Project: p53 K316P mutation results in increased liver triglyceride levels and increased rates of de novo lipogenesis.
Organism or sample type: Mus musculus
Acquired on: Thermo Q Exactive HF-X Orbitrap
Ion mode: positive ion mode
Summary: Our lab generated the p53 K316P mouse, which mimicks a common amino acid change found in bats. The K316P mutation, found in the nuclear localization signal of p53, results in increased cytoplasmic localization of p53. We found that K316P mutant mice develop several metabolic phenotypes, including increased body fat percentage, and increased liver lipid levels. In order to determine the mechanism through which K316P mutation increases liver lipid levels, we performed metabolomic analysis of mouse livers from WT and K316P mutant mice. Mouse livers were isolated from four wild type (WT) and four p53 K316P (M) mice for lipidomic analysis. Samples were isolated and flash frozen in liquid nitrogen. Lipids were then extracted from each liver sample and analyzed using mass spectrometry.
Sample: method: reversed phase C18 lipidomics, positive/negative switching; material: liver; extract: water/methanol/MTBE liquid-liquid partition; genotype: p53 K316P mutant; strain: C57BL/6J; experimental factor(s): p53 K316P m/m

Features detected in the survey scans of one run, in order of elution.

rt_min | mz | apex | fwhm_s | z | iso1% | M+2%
9.65 | 354.2788 | 1.5e7 | 9 | - | - | -
9.65 | 282.2790 | 6.7e6 | 5 | - | - | -
9.65 | 1538.1167 | 6.3e6 | 8 | 1 | 113 | -
9.67 | 1489.1018 | 2.0e7 | 5 | - | - | -
9.71 | 1496.0684 | 1.0e7 | 9 | 1 | 61 | -
9.71 | 787.5815 | 7.3e6 | 8 | - | - | -
9.73 | 1580.0697 | 2.0e7 | 8 | 1 | 83 | 55
9.75 | 218.6882 | 1.5e7 | 29 | - | - | -
9.77 | 1511.1531 | 2.7e7 | 5 | 1 | 111 | -
9.77 | 804.5517 | 2.6e7 | 12 | 1 | 56 | -
9.80 | 816.5533 | 2.7e7 | 6 | - | - | -
9.82 | 1651.0784 | 1.0e7 | 8 | - | - | -
9.82 | 1538.1170 | 7.6e6 | 10 | - | - | -
9.84 | 781.5561 | 1.0e7 | 15 | - | - | -
9.86 | 496.3395 | 5.7e6 | 31 | - | - | -
9.86 | 226.1199 | 4.4e6 | 11 | - | - | -
9.88 | 1578.1479 | 1.9e7 | 9 | 1 | 81 | 58
9.88 | 341.3046 | 1.8e7 | 8 | 1 | 31 | -
9.88 | 1671.1398 | 1.2e7 | 6 | 1 | 79 | -
9.88 | 910.5479 | 4.2e6 | 9 | - | - | -
9.90 | 780.5515 | 2.4e7 | 15 | - | - | -
9.94 | 313.2736 | 1.1e7 | 6 | - | - | -
9.94 | 762.5044 | 1.0e7 | 8 | - | - | -
9.94 | 1528.1242 | 9.5e6 | 10 | - | - | -
9.94 | 909.5454 | 5.6e6 | 13 | - | - | -
9.97 | 743.5314 | 2.2e7 | 6 | - | - | -
9.97 | 339.2893 | 1.5e7 | 6 | - | - | -
9.97 | 330.2789 | 1.3e7 | 6 | - | - | -
9.97 | 1504.0372 | 6.3e6 | 5 | 1 | 109 | -
9.99 | 1554.1534 | 2.7e7 | 6 | 1 | 88 | -
9.99 | 1574.1152 | 2.6e7 | 6 | 1 | 100 | -
9.99 | 1548.0984 | 2.4e7 | 6 | 1 | 85 | -
9.99 | 1603.0765 | 1.9e7 | 6 | 1 | 59 | -
9.99 | 788.5202 | 1.8e7 | 6 | 1 | 49 | -
9.99 | 860.6153 | 1.6e7 | 6 | - | - | -
9.99 | 682.5614 | 1.3e7 | 5 | - | - | -
9.99 | 1531.0568 | 1.2e7 | 6 | - | - | -
9.99 | 1630.0908 | 1.2e7 | 9 | - | - | -
9.99 | 1515.0622 | 1.0e7 | 6 | - | - | -
9.99 | 1559.0873 | 9.5e6 | 5 | - | - | -
9.99 | 1563.1145 | 4.9e6 | 13 | - | - | -
9.99 | 650.5227 | 4.5e6 | 10 | - | - | -
10.01 | 1616.1654 | 2.7e7 | 5 | 1 | 101 | -
10.01 | 1590.1493 | 1.9e7 | 8 | 1 | 91 | -
10.01 | 832.5845 | 1.8e7 | 18 | - | - | -
10.01 | 1553.0561 | 1.7e7 | 4 | - | - | -
10.01 | 615.4984 | 1.4e7 | 5 | - | - | -
10.01 | 880.5905 | 7.0e6 | 5 | - | - | -
10.01 | 218.6842 | 6.6e6 | 10 | - | - | -
10.05 | 838.5568 | 1.4e7 | 13 | 1 | 37 | -
10.05 | 1624.0799 | 1.3e7 | 6 | 1 | 101 | 62
10.05 | 607.5086 | 7.9e6 | 6 | - | - | -
10.05 | 822.5402 | 4.8e6 | 10 | - | - | -
10.05 | 804.5518 | 4.2e6 | 11 | - | - | -
10.07 | 778.5381 | 2.6e7 | 6 | 1 | 48 | -
10.07 | 637.5189 | 1.7e7 | 6 | 1 | 43 | -
10.07 | 1464.0449 | 1.4e7 | 5 | 1 | 84 | 58
10.09 | 774.5437 | 2.3e7 | 8 | 1 | 58 | -
10.09 | 1456.0369 | 2.0e7 | 6 | 1 | 86 | -
10.09 | 1474.0850 | 1.8e7 | 8 | 1 | 66 | 37
10.09 | 738.5044 | 1.4e7 | 8 | 1 | 49 | -
10.09 | 1490.0560 | 1.2e7 | 4 | 1 | 113 | 60
10.09 | 752.6070 | 1.1e7 | 6 | - | - | -
10.09 | 306.2790 | 1.1e7 | 6 | - | - | -
10.09 | 1520.0684 | 7.1e6 | 5 | - | - | -
10.09 | 1494.0574 | 6.7e6 | 5 | 1 | 63 | 67
10.09 | 1511.1789 | 5.8e6 | 6 | 1 | 63 | -
10.09 | 1563.2039 | 5.2e6 | 7 | - | - | -
10.09 | 385.2736 | 5.2e6 | 10 | - | - | -
10.11 | 271.3125 | 2.2e7 | 6 | - | - | -
10.11 | 682.5394 | 1.9e7 | 6 | 1 | 50 | -
10.11 | 1488.0983 | 1.2e7 | 5 | - | - | -
10.11 | 337.2735 | 1.2e7 | 9 | - | - | -
10.11 | 886.6314 | 7.0e6 | 6 | - | - | -
10.11 | 887.6364 | 6.6e6 | 4 | - | - | -
10.11 | 633.5257 | 3.0e6 | 10 | - | - | -
10.14 | 1538.1045 | 1.3e7 | 6 | 1 | 92 | -
10.14 | 665.5137 | 1.2e7 | 6 | 1 | 55 | -
10.14 | 756.5539 | 7.2e6 | 15 | - | - | -
10.14 | 531.5480 | 5.3e6 | 5 | - | - | -
10.14 | 495.5266 | 4.8e6 | 6 | - | - | -
10.14 | 1562.1070 | 4.7e6 | 22 | - | - | -
10.14 | 512.5310 | 4.5e6 | 6 | - | - | -
10.16 | 653.5497 | 2.1e7 | 7 | 1 | 46 | -
10.16 | 1510.0758 | 2.0e7 | 7 | 1 | 51 | -
10.16 | 1631.1017 | 1.9e7 | 5 | 1 | 98 | -
10.16 | 1605.0883 | 1.2e7 | 5 | - | - | -
10.16 | 818.5679 | 8.1e6 | 6 | - | - | -
10.16 | 1607.0881 | 5.4e6 | 9 | - | - | -
10.16 | 846.6003 | 3.6e6 | 13 | - | - | -
10.18 | 1655.1107 | 2.0e7 | 5 | 1 | 102 | -
10.18 | 1553.1664 | 2.0e7 | 10 | - | - | -
10.18 | 1532.0671 | 1.8e7 | 5 | - | - | -
10.18 | 911.5615 | 1.6e7 | 5 | 1 | 49 | -
10.18 | 1701.1174 | 1.4e7 | 5 | 1 | 97 | -
10.18 | 279.0932 | 2.6e6 | 15 | - | - | -
10.20 | 1578.1842 | 2.0e7 | 5 | 1 | 85 | -
10.20 | 718.5725 | 5.2e6 | 13 | - | - | -
10.20 | 789.5470 | 3.9e6 | 15 | - | - | -
10.22 | 1616.1636 | 2.3e7 | 10 | 1 | 117 | -
10.22 | 1642.1771 | 1.5e7 | 10 | 1 | 91 | -
10.22 | 641.5496 | 1.5e7 | 6 | 1 | 38 | -
10.22 | 1605.1975 | 1.3e7 | 10 | - | - | -
10.22 | 1640.1632 | 8.8e6 | 9 | 1 | 87 | -
10.22 | 742.5733 | 8.0e6 | 8 | 1 | 56 | -
10.22 | 1654.2200 | 7.1e6 | 6 | 1 | 83 | -
10.24 | 1626.1516 | 1.3e7 | 6 | 1 | 85 | -
10.24 | 1692.1829 | 8.5e6 | 5 | - | - | -
10.24 | 807.6389 | 4.2e6 | 10 | - | - | -
10.24 | 524.3721 | 3.5e6 | 8 | - | - | -
10.26 | 1690.1812 | 1.3e7 | 6 | - | - | -
10.26 | 208.7749 | 5.8e6 | 6 | - | - | -
10.26 | 218.6836 | 5.0e6 | 14 | - | - | -
10.26 | 1598.1126 | 4.6e6 | 10 | 1 | 118 | -
10.26 | 797.5086 | 4.4e6 | 9 | - | - | -
10.28 | 1511.0929 | 5.4e6 | 5 | - | - | -
10.28 | 508.5818 | 4.7e6 | 8 | - | - | -
10.30 | 570.5471 | 2.3e7 | 8 | 1 | 42 | -
10.30 | 1584.1325 | 1.9e7 | 5 | 1 | 91 | 52
10.30 | 1492.0707 | 1.7e7 | 6 | 1 | 83 | -
10.30 | 1588.1325 | 1.5e7 | 6 | 1 | 99 | -
10.30 | 1466.0540 | 1.1e7 | 5 | 1 | 85 | -
10.30 | 1536.0793 | 7.8e6 | 8 | - | - | -
10.30 | 788.5448 | 7.4e6 | 14 | - | - | -
10.30 | 1518.0797 | 6.8e6 | 5 | - | - | -
10.30 | 639.5341 | 6.1e6 | 5 | - | - | -
10.30 | 1090.7604 | 5.2e6 | 29 | - | - | -
10.30 | 1540.1323 | 4.4e6 | 10 | - | - | -
10.33 | 1448.0512 | 2.1e7 | 5 | 1 | 82 | -
10.33 | 1478.0593 | 1.9e7 | 5 | 1 | 83 | -
10.33 | 1474.0659 | 1.9e7 | 5 | 1 | 82 | 39
10.33 | 361.2736 | 1.8e7 | 6 | 1 | 24 | -
10.33 | 863.6330 | 1.6e7 | 17 | 1 | 26 | -
10.33 | 609.5238 | 1.5e7 | 6 | 1 | 43 | -
10.33 | 746.5110 | 1.5e7 | 6 | 1 | 48 | -
10.33 | 364.2612 | 1.1e7 | 5 | - | - | -
10.33 | 1501.0886 | 6.5e6 | 5 | - | - | -
10.33 | 1506.0789 | 5.3e6 | 4 | - | - | -
10.33 | 1490.0572 | 5.0e6 | 5 | 1 | 97 | -
10.33 | 484.2827 | 4.9e6 | 5 | - | - | -
10.33 | 1564.1351 | 4.8e6 | 8 | 1 | 99 | -
10.33 | 387.2894 | 4.5e6 | 5 | - | - | -
10.33 | 589.5182 | 4.3e6 | 13 | - | - | -
10.33 | 1455.8775 | 3.6e6 | 6 | - | - | -
10.35 | 780.5540 | 1.7e7 | 9 | 1 | 48 | -
10.35 | 776.5591 | 1.4e7 | 8 | 1 | 53 | -
10.35 | 872.5588 | 1.3e7 | 12 | 1 | 61 | -
10.35 | 776.5207 | 5.7e6 | 5 | - | - | -
10.35 | 1655.1868 | 4.3e6 | 5 | - | - | -
10.35 | 703.5753 | 2.9e6 | 6 | - | - | -
10.35 | 733.5540 | 2.8e6 | 5 | - | - | -
10.35 | 830.5697 | 2.7e6 | 5 | - | - | -
10.35 | 287.2371 | 1.8e6 | 5 | - | - | -
10.37 | 658.5409 | 2.7e7 | 5 | 1 | 49 | -
10.37 | 641.5142 | 2.5e7 | 5 | 1 | 46 | -
10.37 | 680.4794 | 1.6e7 | 5 | 1 | 40 | -
10.37 | 723.5103 | 1.4e7 | 5 | - | - | -
10.37 | 439.2034 | 1.1e7 | 5 | - | - | -
10.37 | 623.5039 | 1.1e7 | 8 | - | - | -
10.37 | 838.5584 | 1.0e7 | 9 | 1 | 56 | -
10.37 | 368.4252 | 7.3e6 | 8 | - | - | -
10.37 | 327.0781 | 6.0e6 | 5 | - | - | -
10.37 | 804.5518 | 5.7e6 | 5 | - | - | -
10.37 | 859.5958 | 5.1e6 | 12 | - | - | -
10.37 | 780.6341 | 4.7e6 | 15 | - | - | -
10.37 | 1091.7626 | 3.8e6 | 20 | - | - | -
10.37 | 240.2321 | 2.9e6 | 6 | - | - | -
10.39 | 756.5490 | 1.8e7 | 10 | 1 | 49 | -
10.39 | 824.6148 | 1.7e7 | 8 | 1 | 54 | -
10.39 | 547.4720 | 9.0e6 | 6 | - | - | -
10.39 | 1517.0704 | 8.1e6 | 8 | - | - | -
10.39 | 684.5552 | 7.1e6 | 5 | - | - | -
10.39 | 338.2769 | 4.6e6 | 5 | - | - | -
10.39 | 826.5589 | 3.2e6 | 6 | - | - | -
10.41 | 1611.1199 | 2.1e7 | 5 | 1 | 54 | -
10.41 | 573.4879 | 1.7e7 | 6 | 1 | 42 | -
10.41 | 1627.1524 | 1.3e7 | 5 | 1 | 156 | -
10.41 | 1519.1534 | 1.2e7 | 8 | - | - | -
10.41 | 608.5244 | 9.0e6 | 5 | - | - | -
10.41 | 1560.0959 | 7.8e6 | 9 | - | - | -
10.41 | 1532.1679 | 7.1e6 | 4 | - | - | -
10.41 | 1543.1484 | 5.8e6 | 8 | - | - | -
10.41 | 311.2579 | 5.4e6 | 16 | - | - | -
10.41 | 591.4986 | 5.0e6 | 10 | - | - | -
10.43 | 1609.1965 | 1.0e7 | 6 | - | - | -
10.48 | 202.7746 | 4.5e6 | 6 | - | - | -
10.52 | 1642.1767 | 7.0e6 | 5 | 1 | 138 | -
10.52 | 496.3394 | 5.0e6 | 10 | - | - | -
10.54 | 520.5087 | 1.6e7 | 4 | - | - | -
10.54 | 770.6040 | 8.9e6 | 6 | - | - | -
10.56 | 655.5660 | 2.7e7 | 4 | - | - | -
10.56 | 783.6370 | 2.6e7 | 8 | 1 | 54 | -
10.56 | 818.6058 | 1.8e7 | 5 | - | - | -
10.56 | 550.6283 | 1.6e7 | 8 | - | - | -
10.58 | 757.6222 | 1.9e7 | 6 | - | - | -
10.58 | 824.5560 | 7.2e6 | 7 | - | - | -
10.61 | 1634.2140 | 1.1e7 | 5 | 1 | 124 | -
10.63 | 524.3707 | 8.0e6 | 8 | - | - | -
10.65 | 1558.1710 | 2.6e7 | 5 | - | - | -
10.65 | 786.1964 | 1.0e7 | 8 | - | - | -
